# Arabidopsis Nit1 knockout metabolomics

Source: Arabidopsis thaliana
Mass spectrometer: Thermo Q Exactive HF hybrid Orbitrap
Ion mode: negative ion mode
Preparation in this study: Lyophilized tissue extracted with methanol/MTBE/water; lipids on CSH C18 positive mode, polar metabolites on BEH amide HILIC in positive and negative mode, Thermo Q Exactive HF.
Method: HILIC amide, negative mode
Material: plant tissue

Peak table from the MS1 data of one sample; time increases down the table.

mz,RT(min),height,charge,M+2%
100.932,8.35,3.2e5,-,-
192.069,8.36,1.1e6,1,-
345.083,8.36,1.0e6,-,-
274.057,8.36,5.0e5,-,-
219.014,8.36,3.7e5,-,-
128.034,8.38,2.0e6,-,-
133.007,8.38,4.9e5,-,-
355.107,8.38,3.9e5,-,-
385.099,8.38,3.6e5,-,-
359.120,8.38,4.9e6,1,2
376.110,8.38,4.1e6,1,3
226.039,8.38,2.5e6,1,5
174.040,8.38,2.1e6,-,-
447.136,8.38,7.5e5,1,-
538.179,8.38,7.0e5,1,-
233.030,8.38,6.4e5,-,-
204.051,8.38,6.4e5,1,-
460.092,8.38,5.7e5,-,-
218.030,8.38,4.3e5,-,-
224.023,8.38,4.1e5,-,-
505.142,8.38,4.0e5,-,-
254.115,8.38,3.2e5,-,-
479.162,8.39,7.8e5,1,-
531.205,8.41,2.1e6,1,5
503.210,8.41,1.2e6,1,-
217.035,8.41,3.7e5,-,-
337.114,8.41,3.7e5,-,-
219.051,8.41,3.5e5,-,-
171.077,8.41,7.2e5,1,-
252.084,8.41,4.8e5,-,-
274.066,8.41,4.1e5,-,-
164.038,8.43,9.0e5,-,-
133.040,8.43,3.4e5,-,-
300.057,8.45,8.4e5,-,-
579.179,8.45,5.1e5,-,-
236.078,8.45,3.2e5,-,-
203.103,8.45,1.6e6,1,-
132.986,8.45,1.2e6,-,-
190.072,8.45,8.7e5,-,-
247.094,8.45,7.1e5,1,-
292.068,8.45,6.9e5,-,-
587.160,8.45,5.8e5,-,-
335.062,8.45,5.4e5,-,-
319.091,8.45,4.1e5,-,-
374.094,8.45,4.0e5,-,-
487.179,8.46,2.1e6,1,-
459.184,8.46,2.0e6,1,-
133.018,8.46,9.9e5,-,-
116.006,8.46,6.0e5,-,-
229.083,8.46,4.6e5,-,-
158.045,8.46,4.0e5,-,-
85.028,8.46,3.7e5,-,-
89.023,8.47,1.5e6,-,-
71.012,8.47,1.3e6,-,-
242.080,8.47,9.4e5,-,-
164.071,8.47,8.3e5,-,-
329.087,8.47,8.1e5,-,-
148.069,8.47,4.3e5,-,-
247.057,8.47,3.6e5,-,-
302.101,8.47,4.6e6,1,-
163.060,8.47,1.4e6,-,-
133.041,8.47,1.1e6,-,-
61.260,8.47,1.0e6,-,-
132.984,8.47,8.2e5,-,-
513.147,8.47,8.0e5,-,-
457.168,8.47,7.4e5,-,-
208.057,8.47,6.7e5,-,-
61.261,8.47,5.9e5,-,-
101.071,8.48,3.0e6,-,-
125.035,8.48,2.0e6,-,-
72.992,8.48,8.3e5,-,-
88.987,8.48,7.0e5,-,-
117.018,8.48,6.2e5,-,-
109.040,8.49,3.5e6,-,-
71.012,8.49,1.7e6,-,-
147.219,8.49,1.6e6,-,-
142.950,8.49,1.5e6,-,-
84.044,8.49,1.5e6,-,-
180.059,8.49,1.1e6,-,-
154.998,8.49,6.2e5,-,-
213.049,8.49,5.9e5,-,-
99.008,8.49,4.8e5,-,-
143.604,8.49,3.2e5,-,-
98.024,8.49,2.9e6,-,-
144.581,8.49,1.4e6,-,-
436.087,8.49,9.3e5,-,-
194.049,8.49,7.7e5,-,-
195.046,8.49,5.2e5,-,-
275.089,8.49,3.2e5,-,-
381.079,8.50,2.2e6,-,-
145.543,8.50,1.3e6,-,-
190.035,8.51,4.9e6,-,-
84.269,8.51,2.2e6,-,-
84.271,8.51,1.0e6,-,-
72.008,8.51,3.1e6,-,-
115.014,8.51,1.4e6,-,-
232.979,8.52,3.0e6,-,-
366.090,8.52,2.6e6,-,-
421.098,8.52,1.0e6,-,-
133.037,8.52,9.3e5,-,-
233.030,8.52,8.8e5,-,-
227.023,8.52,7.4e5,-,-
157.061,8.52,4.5e5,-,-
608.205,8.52,3.7e5,-,-
367.052,8.52,3.4e5,-,-
232.932,8.53,4.1e5,-,-
115.014,8.53,4.6e6,-,-
176.044,8.53,1.6e6,-,-
145.031,8.53,5.0e5,-,-
158.020,8.54,2.2e6,-,-
291.070,8.54,1.1e6,-,-
87.775,8.54,9.7e5,-,-
184.025,8.54,5.5e5,-,-
87.777,8.54,4.7e5,-,-
489.169,8.54,3.8e5,-,-
341.095,8.55,3.5e6,-,-
221.030,8.55,3.2e6,1,-
371.106,8.55,1.0e6,-,-
367.075,8.55,9.6e5,-,-
345.045,8.55,4.4e5,-,-
355.111,8.55,3.8e5,-,-
309.069,8.55,3.2e5,-,-
74.023,8.56,5.0e6,-,-
105.037,8.56,4.5e6,-,-
238.043,8.56,1.1e6,-,-
385.122,8.56,8.1e5,-,-
291.036,8.56,6.8e5,-,-
276.045,8.56,4.8e5,-,-
131.034,8.56,3.4e6,1,-
234.025,8.56,1.2e6,-,-
197.989,8.56,5.2e5,-,-
273.026,8.56,4.1e5,-,-
373.084,8.57,2.3e6,1,-
241.047,8.57,2.2e6,1,-
235.046,8.57,1.9e6,-,-
265.057,8.57,1.1e6,1,-
209.030,8.57,7.5e5,-,-
225.004,8.57,7.0e5,-,-
389.058,8.57,5.9e5,-,-
217.083,8.57,5.9e5,-,-
363.021,8.57,4.2e5,-,-
168.990,8.57,4.2e5,-,-
211.024,8.57,3.6e5,-,-
223.028,8.57,3.5e5,-,-
344.110,8.57,3.4e5,-,-
520.165,8.57,3.4e5,-,-
305.045,8.57,3.4e5,-,-
343.099,8.57,3.3e5,-,-
331.089,8.58,7.6e5,-,-
203.019,8.58,4.7e5,-,-
455.098,8.58,3.5e5,-,-
95.024,8.58,6.5e5,-,-
182.996,8.59,4.2e6,-,-
221.066,8.59,3.3e6,-,-
163.024,8.59,2.7e6,-,-
101.023,8.59,1.4e6,-,-
118.997,8.59,1.1e6,-,-
332.084,8.59,7.0e5,-,-
255.054,8.59,5.9e5,-,-
248.078,8.59,4.0e5,-,-
445.143,8.59,3.9e5,-,-
135.029,8.60,5.1e6,-,-
135.017,8.60,2.1e6,-,-
89.023,8.60,1.9e6,-,-
254.982,8.60,1.9e6,-,-
173.008,8.60,1.6e6,-,-
517.164,8.60,1.4e6,1,-
188.056,8.60,1.4e6,-,-
111.008,8.60,1.2e6,-,-
329.083,8.60,1.2e6,-,-
319.031,8.60,1.0e6,-,-
75.007,8.60,1.0e6,-,-
180.059,8.60,9.6e5,-,-
224.056,8.60,8.6e5,1,-
88.987,8.60,8.5e5,-,-
145.013,8.60,8.2e5,-,-
237.044,8.60,8.1e5,-,-
233.078,8.60,7.2e5,-,-
96.968,8.60,6.9e5,-,-
136.990,8.60,4.9e5,-,-
199.033,8.60,4.7e5,-,-
269.088,8.60,4.6e5,-,-
196.976,8.60,4.3e5,-,-
205.035,8.60,4.0e5,-,-
345.057,8.60,3.7e5,-,-
261.073,8.60,3.4e5,-,-
271.010,8.60,3.3e5,-,-
148.061,8.60,1.6e6,-,-
401.142,8.60,1.2e6,-,-
269.027,8.60,5.2e5,-,-
100.932,8.60,4.1e5,-,-
131.458,8.61,6.8e5,-,-
129.231,8.61,6.5e5,-,-
248.024,8.61,5.9e5,-,-
87.055,8.61,3.3e5,-,-
285.082,8.62,3.1e6,-,-
111.019,8.62,2.1e6,-,-
70.028,8.62,1.5e6,-,-
72.992,8.62,1.2e6,-,-
301.056,8.62,9.0e5,-,-
